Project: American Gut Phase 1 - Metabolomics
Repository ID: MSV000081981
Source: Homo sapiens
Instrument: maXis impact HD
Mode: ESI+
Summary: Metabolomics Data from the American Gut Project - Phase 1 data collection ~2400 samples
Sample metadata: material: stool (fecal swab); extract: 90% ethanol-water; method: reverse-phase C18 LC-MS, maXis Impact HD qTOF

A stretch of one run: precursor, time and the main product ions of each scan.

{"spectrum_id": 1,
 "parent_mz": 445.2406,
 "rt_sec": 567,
 "MZ": [95.085,283.032,353.233,399.180,399.242,405.037,406.126,443.299,443.327,445.242],
 "intensity": [6,10,6,10,16,10,6,21,37,100]}

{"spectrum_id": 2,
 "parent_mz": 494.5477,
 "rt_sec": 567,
 "MZ": [85.100,98.983,175.148,262.863,267.166,284.810,358.860,435.358,436.371,492.542],
 "intensity": [13,100,11,13,20,12,13,18,12,13]}

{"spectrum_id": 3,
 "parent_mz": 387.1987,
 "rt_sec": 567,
 "MZ": [95.084,98.980,149.134,160.989,207.019,341.196,369.287,385.252,385.286,387.200],
 "intensity": [6,8,8,8,7,10,7,10,24,100]}

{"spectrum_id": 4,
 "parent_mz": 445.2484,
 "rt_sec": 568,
 "MZ": [149.020,163.062,190.971,213.934,237.109,341.192,399.241,411.238,443.292,443.333],
 "intensity": [20,18,20,15,17,19,36,18,34,100]}

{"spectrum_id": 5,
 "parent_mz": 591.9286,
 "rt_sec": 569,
 "MZ": [83.085,227.196,255.230,283.263,327.332,552.279,588.567,589.373,589.448,591.930],
 "intensity": [79,40,71,96,43,37,58,93,50,100]}

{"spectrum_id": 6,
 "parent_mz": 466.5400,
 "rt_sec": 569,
 "MZ": [89.057,98.986,109.096,133.085,239.148,301.060,304.982,460.491,462.296,466.536],
 "intensity": [4,5,4,16,13,6,4,6,4,100]}

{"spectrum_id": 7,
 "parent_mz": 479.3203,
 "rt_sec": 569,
 "MZ": [98.983,100.983,200.120,211.079,267.170,287.028,311.134,361.341,435.358,479.326],
 "intensity": [94,6,8,8,23,7,14,6,16,100]}

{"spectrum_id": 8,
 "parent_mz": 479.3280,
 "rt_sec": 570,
 "MZ": [98.982,116.992,217.104,267.171,283.262,311.136,312.285,432.358,465.397,479.322],
 "intensity": [73,9,7,8,7,12,5,7,6,100]}

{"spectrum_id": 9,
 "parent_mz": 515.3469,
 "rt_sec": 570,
 "MZ": [84.028,98.980,252.136,432.250,453.376,469.321,470.321,495.349,513.339,513.506],
 "intensity": [58,63,50,44,75,44,71,62,100,52]}

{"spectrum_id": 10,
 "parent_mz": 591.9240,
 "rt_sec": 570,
 "MZ": [227.196,255.238,256.234,283.265,310.304,588.549,588.905,589.356,589.427,591.925],
 "intensity": [72,40,44,89,52,44,66,96,100,79]}

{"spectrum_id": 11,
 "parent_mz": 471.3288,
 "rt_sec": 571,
 "MZ": [134.998,153.039,250.063,281.241,284.316,468.015,468.428,469.384,469.658,471.331],
 "intensity": [5,5,8,5,6,6,6,4,5,100]}

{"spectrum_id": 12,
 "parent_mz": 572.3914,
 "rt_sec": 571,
 "MZ": [125.133,155.852,228.200,255.232,276.053,283.259,569.409,569.579,570.416,572.393],
 "intensity": [8,9,9,11,12,20,9,12,12,100]}

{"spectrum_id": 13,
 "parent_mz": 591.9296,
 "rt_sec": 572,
 "MZ": [169.078,227.197,255.233,283.266,309.323,311.309,589.353,589.407,590.401,591.923],
 "intensity": [43,86,53,100,62,63,84,48,77,86]}

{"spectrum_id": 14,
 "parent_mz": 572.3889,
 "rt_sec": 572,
 "MZ": [227.202,233.179,280.190,333.848,512.468,569.920,570.311,570.413,570.475,572.392],
 "intensity": [8,4,4,4,7,7,6,8,5,100]}

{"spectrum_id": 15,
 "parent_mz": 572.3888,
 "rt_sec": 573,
 "MZ": [117.099,227.200,255.229,315.176,422.404,504.159,553.438,569.317,570.474,572.390],
 "intensity": [8,17,5,6,5,5,10,15,6,100]}

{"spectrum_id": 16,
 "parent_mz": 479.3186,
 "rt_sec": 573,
 "MZ": [98.982,116.996,205.194,227.205,256.264,268.169,308.112,415.724,435.361,479.323],
 "intensity": [47,6,5,5,9,8,5,5,11,100]}

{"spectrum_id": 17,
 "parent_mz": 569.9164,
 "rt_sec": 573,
 "MZ": [87.081,99.083,135.071,282.283,283.272,311.312,312.330,566.587,567.311,567.470],
 "intensity": [33,32,30,39,48,100,44,89,42,31]}

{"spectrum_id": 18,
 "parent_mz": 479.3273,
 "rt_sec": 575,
 "MZ": [85.100,98.983,124.935,167.056,267.174,311.139,314.315,435.350,436.360,479.324],
 "intensity": [4,86,6,6,11,8,4,5,9,100]}

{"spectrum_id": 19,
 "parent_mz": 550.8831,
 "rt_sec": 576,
 "MZ": [114.089,261.206,309.279,312.920,371.099,479.335,497.273,549.003,549.357,550.885],
 "intensity": [15,19,20,16,15,22,18,22,31,100]}

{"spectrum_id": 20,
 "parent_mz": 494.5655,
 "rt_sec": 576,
 "MZ": [90.970,98.984,157.125,256.289,267.172,435.358,489.817,492.294,492.552,494.570],
 "intensity": [3,13,2,2,4,7,3,3,4,100]}

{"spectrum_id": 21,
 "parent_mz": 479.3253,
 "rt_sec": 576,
 "MZ": [98.983,124.934,243.972,267.171,311.131,312.150,318.155,435.362,477.299,479.324],
 "intensity": [63,4,4,6,8,5,5,8,5,100]}

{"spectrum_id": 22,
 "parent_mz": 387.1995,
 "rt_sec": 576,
 "MZ": [176.992,199.092,269.127,341.203,342.198,384.710,385.162,385.253,385.292,387.198],
 "intensity": [4,6,5,6,6,4,7,14,5,100]}

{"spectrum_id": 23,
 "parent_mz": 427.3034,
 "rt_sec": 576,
 "MZ": [190.125,224.023,238.995,256.953,257.194,273.127,298.805,311.290,425.284,427.302],
 "intensity": [7,8,9,9,9,8,11,7,12,100]}

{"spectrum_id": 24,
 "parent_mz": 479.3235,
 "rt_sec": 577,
 "MZ": [80.972,98.984,124.939,133.086,261.272,267.165,311.136,435.356,476.477,479.323],
 "intensity": [5,64,5,6,7,18,11,9,5,100]}

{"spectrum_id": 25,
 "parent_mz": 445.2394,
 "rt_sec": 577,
 "MZ": [289.245,295.184,326.986,400.244,402.979,404.988,443.014,443.329,443.392,445.239],
 "intensity": [7,7,6,8,7,9,7,56,6,100]}

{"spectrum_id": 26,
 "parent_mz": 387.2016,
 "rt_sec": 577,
 "MZ": [82.943,255.119,323.353,329.157,341.195,371.225,385.176,385.278,385.340,387.198],
 "intensity": [7,9,8,12,8,11,7,23,11,100]}

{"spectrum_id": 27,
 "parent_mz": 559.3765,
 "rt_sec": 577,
 "MZ": [124.087,203.131,515.325,516.331,519.257,556.371,557.361,557.396,557.448,559.379],
 "intensity": [12,12,21,7,6,8,12,8,10,100]}

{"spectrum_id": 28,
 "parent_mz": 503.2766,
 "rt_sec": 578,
 "MZ": [198.089,227.188,399.240,444.282,457.271,458.286,501.254,501.330,501.378,503.281],
 "intensity": [5,6,4,4,11,6,4,9,17,100]}

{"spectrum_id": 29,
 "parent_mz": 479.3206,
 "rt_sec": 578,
 "MZ": [85.099,98.984,124.938,232.913,267.165,311.134,435.361,438.376,477.291,479.323],
 "intensity": [5,51,5,5,9,7,9,5,9,100]}

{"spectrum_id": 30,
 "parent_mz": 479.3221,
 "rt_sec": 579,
 "MZ": [98.983,124.937,255.157,267.167,311.142,322.233,383.255,402.068,435.359,479.325],
 "intensity": [53,4,4,6,10,4,4,6,6,100]}

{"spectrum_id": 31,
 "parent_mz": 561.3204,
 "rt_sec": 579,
 "MZ": [282.275,310.302,457.356,479.329,515.320,516.321,519.262,559.342,559.383,561.322],
 "intensity": [9,7,7,7,21,8,21,13,54,100]}

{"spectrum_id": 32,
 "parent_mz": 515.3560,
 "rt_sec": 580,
 "MZ": [84.044,145.066,356.220,463.838,509.727,513.220,513.331,513.375,513.518,515.351],
 "intensity": [3,3,4,3,3,4,5,7,4,100]}

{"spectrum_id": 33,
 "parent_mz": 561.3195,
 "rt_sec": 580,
 "MZ": [197.109,281.300,310.306,405.210,507.344,521.506,559.380,559.497,559.541,561.323],
 "intensity": [8,8,14,9,8,8,98,13,11,100]}

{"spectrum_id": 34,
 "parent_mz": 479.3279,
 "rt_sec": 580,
 "MZ": [82.942,98.982,116.996,173.014,227.213,260.147,311.137,409.196,477.333,479.326],
 "intensity": [5,46,9,6,8,6,15,10,6,100]}

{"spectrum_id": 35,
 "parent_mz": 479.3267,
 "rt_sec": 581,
 "MZ": [83.088,98.983,124.936,267.171,268.162,311.125,334.846,435.366,477.428,479.322],
 "intensity": [3,50,4,6,5,3,3,9,3,100]}

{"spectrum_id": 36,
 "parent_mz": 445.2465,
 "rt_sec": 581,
 "MZ": [165.166,191.141,341.198,342.207,399.235,401.247,406.982,442.364,443.304,443.331],
 "intensity": [14,15,17,12,13,11,9,14,64,100]}

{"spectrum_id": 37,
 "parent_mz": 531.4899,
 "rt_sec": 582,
 "MZ": [125.134,251.877,318.793,322.729,364.811,510.247,510.845,528.383,528.457,531.487],
 "intensity": [7,4,5,8,6,5,7,4,6,100]}

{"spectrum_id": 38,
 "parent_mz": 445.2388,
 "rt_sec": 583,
 "MZ": [165.090,184.892,326.235,329.184,399.204,399.233,442.185,443.233,443.326,445.237],
 "intensity": [7,7,8,7,16,17,7,8,42,100]}

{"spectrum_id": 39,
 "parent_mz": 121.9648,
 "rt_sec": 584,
 "MZ": [121.964,122.098],
 "intensity": [100,11]}

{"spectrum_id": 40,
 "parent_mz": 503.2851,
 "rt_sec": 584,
 "MZ": [168.073,302.197,338.305,357.197,393.151,419.220,428.366,457.268,501.369,503.283],
 "intensity": [6,4,5,5,5,5,4,14,24,100]}

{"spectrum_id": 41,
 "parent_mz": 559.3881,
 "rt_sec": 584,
 "MZ": [87.043,227.194,255.129,255.240,301.307,310.321,515.321,519.271,557.389,559.381],
 "intensity": [11,13,8,13,10,7,13,11,11,100]}

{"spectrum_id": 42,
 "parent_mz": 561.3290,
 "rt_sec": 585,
 "MZ": [124.085,255.236,282.280,310.303,515.326,520.274,559.383,559.517,559.750,561.324],
 "intensity": [8,10,10,9,8,6,100,16,9,97]}

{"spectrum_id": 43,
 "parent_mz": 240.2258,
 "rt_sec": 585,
 "MZ": [81.059,97.103,163.146,198.223,200.879,240.228],
 "intensity": [23,21,23,61,17,100]}

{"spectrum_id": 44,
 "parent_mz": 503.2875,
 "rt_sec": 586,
 "MZ": [85.099,131.031,140.044,221.139,261.166,287.209,337.992,501.200,501.364,503.283],
 "intensity": [4,4,5,7,6,5,4,5,8,100]}

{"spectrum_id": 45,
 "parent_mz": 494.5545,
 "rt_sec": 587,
 "MZ": [87.044,98.985,123.113,242.240,267.179,329.807,442.812,451.335,491.312,492.525],
 "intensity": [23,100,25,21,32,22,27,23,29,31]}

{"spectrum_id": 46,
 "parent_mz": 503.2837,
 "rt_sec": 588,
 "MZ": [150.086,165.010,312.304,329.206,457.275,458.282,483.216,501.333,501.399,503.284],
 "intensity": [4,5,5,4,7,8,5,26,6,100]}

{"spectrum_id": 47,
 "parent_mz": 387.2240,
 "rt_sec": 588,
 "MZ": [271.147,301.135,341.193,343.092,343.197,346.964,372.227,385.220,385.249,385.288],
 "intensity": [19,20,100,25,29,20,27,32,89,31]}

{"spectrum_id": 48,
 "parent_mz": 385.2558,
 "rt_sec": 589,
 "MZ": [97.065,125.018,158.961,242.041,338.335,341.194,383.234,383.283,383.336,385.254],
 "intensity": [33,25,32,28,24,42,31,90,26,100]}

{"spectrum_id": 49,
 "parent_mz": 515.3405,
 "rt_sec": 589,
 "MZ": [84.041,98.983,158.088,171.137,273.257,283.258,445.453,469.319,512.516,513.509],
 "intensity": [28,100,25,25,26,23,34,72,26,28]}

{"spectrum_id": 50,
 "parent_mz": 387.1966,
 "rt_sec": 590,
 "MZ": [87.046,109.063,216.923,283.247,317.106,326.974,385.163,385.262,385.386,387.201],
 "intensity": [7,4,3,4,4,4,6,33,5,100]}

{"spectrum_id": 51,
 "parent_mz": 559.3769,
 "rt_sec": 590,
 "MZ": [90.973,271.112,351.072,415.227,519.265,522.245,556.318,557.442,557.508,559.380],
 "intensity": [6,5,6,9,11,5,6,5,7,100]}

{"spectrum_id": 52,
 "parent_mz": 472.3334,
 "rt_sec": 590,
 "MZ": [103.039,164.987,235.110,249.280,377.182,427.261,433.007,435.357,457.318,472.330],
 "intensity": [14,13,16,20,13,12,14,12,12,100]}

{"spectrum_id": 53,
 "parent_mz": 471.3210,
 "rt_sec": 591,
 "MZ": [135.117,191.129,286.196,420.851,424.454,453.264,453.345,468.416,469.267],
 "intensity": [100,68,76,43,49,76,84,57,76]}

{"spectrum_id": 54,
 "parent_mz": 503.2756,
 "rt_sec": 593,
 "MZ": [135.111,226.922,242.280,411.277,457.286,458.271,464.348,500.519,501.265,501.335],
 "intensity": [35,29,30,32,100,61,29,30,41,46]}

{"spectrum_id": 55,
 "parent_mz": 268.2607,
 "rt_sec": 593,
 "MZ": [90.973,99.116,124.075,148.981,226.253,268.264],
 "intensity": [57,20,37,34,44,100]}

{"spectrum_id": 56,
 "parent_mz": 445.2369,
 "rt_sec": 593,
 "MZ": [167.137,184.060,306.949,319.244,342.671,399.238,436.486,443.298,443.337,445.239],
 "intensity": [4,3,5,6,5,8,4,21,9,100]}

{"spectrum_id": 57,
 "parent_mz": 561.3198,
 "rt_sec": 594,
 "MZ": [158.962,282.280,310.301,457.292,516.329,557.905,559.317,559.379,559.518,561.328],
 "intensity": [6,12,8,6,7,7,8,88,28,100]}

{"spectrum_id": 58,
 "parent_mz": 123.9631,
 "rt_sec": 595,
 "MZ": [100.945,104.960,105.955,123.963],
 "intensity": [2,2,3,100]}

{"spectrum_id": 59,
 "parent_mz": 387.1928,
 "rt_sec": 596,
 "MZ": [176.017,312.673,317.206,339.329,341.206,371.226,383.244,385.254,385.296,387.198],
 "intensity": [5,5,5,3,5,4,6,31,26,100]}

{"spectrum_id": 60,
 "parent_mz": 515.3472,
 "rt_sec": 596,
 "MZ": [80.947,257.262,275.085,328.035,411.276,435.916,470.323,512.243,513.331,513.404],
 "intensity": [29,29,21,30,49,24,22,23,100,27]}

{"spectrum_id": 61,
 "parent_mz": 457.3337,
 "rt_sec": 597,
 "MZ": [121.011,137.011,145.106,198.102,289.132,372.961,374.094,388.234,414.987,455.335],
 "intensity": [81,67,86,67,62,69,79,71,60,100]}

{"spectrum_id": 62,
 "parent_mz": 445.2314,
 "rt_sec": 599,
 "MZ": [101.067,129.056,140.041,208.956,225.042,312.192,358.222,399.233,443.300,443.335],
 "intensity": [20,28,26,26,19,19,30,67,92,100]}

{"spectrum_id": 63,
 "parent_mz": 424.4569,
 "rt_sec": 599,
 "MZ": [80.944,85.102,90.976,231.098,247.079,363.181,383.140,421.187,422.381,424.453],
 "intensity": [8,7,12,9,8,7,9,12,9,100]}

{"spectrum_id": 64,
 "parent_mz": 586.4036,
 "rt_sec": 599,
 "MZ": [156.002,226.944,242.283,312.320,355.250,377.220,382.986,457.336,583.870,586.406],
 "intensity": [9,17,14,9,9,9,10,10,12,100]}

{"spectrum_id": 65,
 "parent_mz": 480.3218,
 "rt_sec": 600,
 "MZ": [87.044,98.982,100.988,220.798,286.798,307.692,311.137,465.380,478.306,480.325],
 "intensity": [5,7,6,6,6,6,42,9,6,100]}

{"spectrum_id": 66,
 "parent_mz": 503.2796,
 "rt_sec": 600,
 "MZ": [82.943,138.023,220.126,457.224,457.271,459.029,474.190,500.438,501.361,503.284],
 "intensity": [5,7,6,5,12,6,5,8,12,100]}

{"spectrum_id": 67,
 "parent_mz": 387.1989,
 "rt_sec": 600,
 "MZ": [216.925,251.118,283.150,295.196,322.133,341.192,369.216,385.259,385.289,387.201],
 "intensity": [8,6,8,7,9,9,7,25,35,100]}

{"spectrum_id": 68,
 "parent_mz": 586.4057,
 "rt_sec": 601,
 "MZ": [227.197,255.220,538.348,582.879,583.017,583.387,583.423,583.901,584.333,586.404],
 "intensity": [11,9,9,9,9,12,11,18,11,100]}

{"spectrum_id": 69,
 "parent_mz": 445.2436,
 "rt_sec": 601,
 "MZ": [90.975,167.076,197.958,341.197,379.962,386.978,399.242,414.084,443.338,445.243],
 "intensity": [6,7,7,4,5,5,18,6,37,100]}

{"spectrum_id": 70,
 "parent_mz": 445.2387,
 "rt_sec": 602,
 "MZ": [124.044,331.118,341.179,399.234,400.228,428.982,436.899,441.320,443.296,445.239],
 "intensity": [6,4,4,10,5,4,5,4,32,100]}

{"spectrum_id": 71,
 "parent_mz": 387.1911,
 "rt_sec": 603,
 "MZ": [207.030,239.149,252.205,295.182,330.337,341.193,342.203,375.214,385.260,385.296],
 "intensity": [19,20,15,14,15,33,38,26,100,75]}

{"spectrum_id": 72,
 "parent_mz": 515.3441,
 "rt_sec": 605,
 "MZ": [267.787,283.261,284.268,312.292,349.184,450.132,450.315,512.204,512.399,513.375],
 "intensity": [69,60,46,40,46,48,44,42,100,77]}

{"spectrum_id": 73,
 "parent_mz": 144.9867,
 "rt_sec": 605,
 "MZ": [121.965,123.964,131.961],
 "intensity": [100,2,54]}

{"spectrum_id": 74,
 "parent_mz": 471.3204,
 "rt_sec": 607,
 "MZ": [212.242,255.112,302.188,408.272,418.943,468.428,468.525,469.311,469.339,469.418],
 "intensity": [42,48,46,52,52,46,45,100,61,69]}

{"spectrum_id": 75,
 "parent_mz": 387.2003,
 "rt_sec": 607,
 "MZ": [77.006,112.080,202.018,212.163,299.146,320.186,321.202,341.187,385.261,387.198],
 "intensity": [3,3,3,4,4,5,4,7,26,100]}

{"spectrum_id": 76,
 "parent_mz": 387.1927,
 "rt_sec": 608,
 "MZ": [249.147,283.150,295.186,299.071,299.176,341.191,342.196,344.167,385.255,385.295],
 "intensity": [16,13,15,20,13,76,13,20,100,81]}

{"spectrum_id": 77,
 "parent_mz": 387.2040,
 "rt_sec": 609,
 "MZ": [90.976,185.888,252.965,283.152,321.241,341.192,342.190,378.685,385.258,385.292],
 "intensity": [9,12,9,16,20,39,13,9,100,30]}

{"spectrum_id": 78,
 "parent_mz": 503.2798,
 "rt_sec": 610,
 "MZ": [90.972,300.129,378.932,421.893,450.811,457.268,500.350,501.299,501.367,503.287],
 "intensity": [5,5,5,7,6,6,6,7,18,100]}

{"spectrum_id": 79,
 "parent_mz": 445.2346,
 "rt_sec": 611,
 "MZ": [87.042,90.979,226.952,277.062,341.193,377.219,399.241,400.237,443.333,445.241],
 "intensity": [5,6,5,5,9,5,10,6,21,100]}

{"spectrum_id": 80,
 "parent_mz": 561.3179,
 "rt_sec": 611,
 "MZ": [124.084,259.962,389.233,467.330,516.320,519.256,558.396,559.260,559.381,559.519],
 "intensity": [11,5,8,6,6,7,9,6,100,23]}

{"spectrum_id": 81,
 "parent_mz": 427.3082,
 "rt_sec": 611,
 "MZ": [80.945,90.975,146.995,163.117,231.098,288.160,300.199,372.166,424.210,427.302],
 "intensity": [6,6,8,10,8,9,6,6,6,100]}

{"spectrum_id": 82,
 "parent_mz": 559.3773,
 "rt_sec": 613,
 "MZ": [87.041,223.060,283.150,327.234,377.255,458.283,515.317,519.264,557.385,559.383],
 "intensity": [8,6,6,7,6,9,14,5,12,100]}

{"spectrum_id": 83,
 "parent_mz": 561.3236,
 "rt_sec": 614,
 "MZ": [310.309,415.240,436.980,515.318,520.255,521.283,559.268,559.383,559.521,561.325],
 "intensity": [6,5,4,11,6,4,5,87,30,100]}

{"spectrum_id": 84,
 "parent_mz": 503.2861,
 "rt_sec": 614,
 "MZ": [90.977,161.113,318.191,366.986,457.271,459.347,493.259,501.345,501.378,503.283],
 "intensity": [6,5,6,6,8,6,6,12,15,100]}

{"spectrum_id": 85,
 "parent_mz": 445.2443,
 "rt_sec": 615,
 "MZ": [87.042,89.062,135.081,181.078,218.920,399.234,400.237,443.310,443.336,445.242],
 "intensity": [5,5,5,4,5,20,10,12,12,100]}

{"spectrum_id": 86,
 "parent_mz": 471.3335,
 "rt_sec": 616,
 "MZ": [121.109,205.108,408.261,450.417,468.422,468.527,469.261,469.344,469.443,471.327],
 "intensity": [6,5,5,6,8,6,5,6,4,100]}

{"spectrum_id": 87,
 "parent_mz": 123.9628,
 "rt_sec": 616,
 "MZ": [122.968,123.091,123.962,124.086],
 "intensity": [3,5,82,100]}

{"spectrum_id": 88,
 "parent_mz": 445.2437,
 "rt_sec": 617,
 "MZ": [240.967,252.887,295.137,385.345,399.236,400.234,404.992,443.296,443.332,445.242],
 "intensity": [7,6,6,5,9,6,5,35,32,100]}

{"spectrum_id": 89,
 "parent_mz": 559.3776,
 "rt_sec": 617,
 "MZ": [87.042,121.098,203.127,268.730,326.797,473.287,516.317,556.361,557.409,559.382],
 "intensity": [18,7,8,8,5,7,6,11,11,100]}

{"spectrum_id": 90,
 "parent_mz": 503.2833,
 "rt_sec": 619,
 "MZ": [90.977,373.157,399.238,457.277,458.278,481.809,499.780,501.306,501.345,503.281],
 "intensity": [4,4,11,10,4,6,4,6,9,100]}

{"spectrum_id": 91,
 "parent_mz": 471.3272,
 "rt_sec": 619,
 "MZ": [151.029,188.071,202.914,229.207,278.792,319.122,382.992,468.425,469.197,471.328],
 "intensity": [5,6,7,4,4,4,4,5,4,100]}

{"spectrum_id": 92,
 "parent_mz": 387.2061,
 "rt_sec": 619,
 "MZ": [80.946,207.032,282.930,302.961,339.343,341.196,341.924,370.318,385.258,385.288],
 "intensity": [11,10,9,21,16,13,11,17,54,100]}

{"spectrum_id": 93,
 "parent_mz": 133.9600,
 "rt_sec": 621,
 "MZ": [123.925,123.964,124.951,133.959],
 "intensity": [4,100,4,52]}

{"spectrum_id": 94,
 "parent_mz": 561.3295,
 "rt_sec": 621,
 "MZ": [124.087,282.276,310.313,351.079,515.323,519.276,558.246,559.385,559.519,561.328],
 "intensity": [4,4,8,8,7,5,5,53,12,100]}

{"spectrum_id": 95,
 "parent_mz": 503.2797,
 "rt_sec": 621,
 "MZ": [168.078,370.341,395.287,421.232,437.194,457.276,489.585,501.334,501.373,503.282],
 "intensity": [4,5,6,5,8,13,6,8,11,100]}

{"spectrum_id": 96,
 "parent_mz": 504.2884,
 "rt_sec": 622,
 "MZ": [178.126,299.147,353.226,357.188,371.795,437.209,457.226,501.359,502.375,504.286],
 "intensity": [25,12,15,13,13,15,16,14,16,100]}

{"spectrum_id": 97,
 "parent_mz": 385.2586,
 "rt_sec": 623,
 "MZ": [93.068,196.119,298.254,316.968,341.142,341.188,382.199,383.278,383.443,385.255],
 "intensity": [10,14,9,11,15,26,15,53,9,100]}

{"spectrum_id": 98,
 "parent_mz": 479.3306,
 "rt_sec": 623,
 "MZ": [98.983,163.091,227.197,230.085,311.132,345.118,360.211,412.021,440.000,461.365],
 "intensity": [100,37,33,44,31,36,32,37,40,35]}

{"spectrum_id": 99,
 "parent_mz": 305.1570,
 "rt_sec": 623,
 "MZ": [169.078,169.099,221.173,303.238,303.307,305.158],
 "intensity": [8,11,7,6,10,100]}

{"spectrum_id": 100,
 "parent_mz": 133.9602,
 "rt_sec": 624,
 "MZ": [122.966,123.963,124.968,133.958],
 "intensity": [7,100,16,31]}

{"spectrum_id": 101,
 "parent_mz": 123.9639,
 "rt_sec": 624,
 "MZ": [95.064,105.948,121.970,123.963],
 "intensity": [3,2,4,100]}

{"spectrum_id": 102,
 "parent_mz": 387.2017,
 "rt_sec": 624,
 "MZ": [152.073,235.058,318.998,325.175,341.190,342.961,343.197,344.204,385.260,387.197],
 "intensity": [4,4,4,4,10,6,4,3,19,100]}

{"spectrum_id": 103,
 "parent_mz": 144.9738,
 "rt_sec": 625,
 "MZ": [121.965,131.961,133.959],
 "intensity": [100,54,2]}

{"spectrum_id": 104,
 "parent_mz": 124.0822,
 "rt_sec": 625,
 "MZ": [83.056,105.947,120.938],
 "intensity": [100,68,93]}

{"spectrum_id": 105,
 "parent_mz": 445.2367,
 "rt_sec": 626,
 "MZ": [80.947,341.196,377.243,399.235,402.986,431.099,443.113,443.297,443.332,445.240],
 "intensity": [7,8,7,17,6,10,7,39,28,100]}

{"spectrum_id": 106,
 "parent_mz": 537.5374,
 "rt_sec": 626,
 "MZ": [177.104,185.113,281.295,282.279,283.282,299.297,440.997,535.335,535.473,537.543],
 "intensity": [10,10,35,100,20,16,11,19,13,65]}

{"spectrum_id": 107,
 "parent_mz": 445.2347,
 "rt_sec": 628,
 "MZ": [87.043,179.123,249.085,260.781,346.213,399.233,400.247,443.292,443.337,445.240],
 "intensity": [4,6,5,5,4,12,5,28,9,100]}

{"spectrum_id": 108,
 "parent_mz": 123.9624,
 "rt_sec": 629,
 "MZ": [83.060,123.964],
 "intensity": [3,100]}

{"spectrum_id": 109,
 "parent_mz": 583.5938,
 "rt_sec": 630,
 "MZ": [95.081,281.294,282.277,283.277,299.308,365.224,443.357,537.537,538.544,581.276],
 "intensity": [7,14,60,17,33,7,7,100,33,13]}

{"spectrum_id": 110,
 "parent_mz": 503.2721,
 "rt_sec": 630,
 "MZ": [133.084,167.066,184.888,257.025,399.240,431.355,438.201,458.283,486.997,501.349],
 "intensity": [37,35,47,35,100,45,37,65,55,87]}
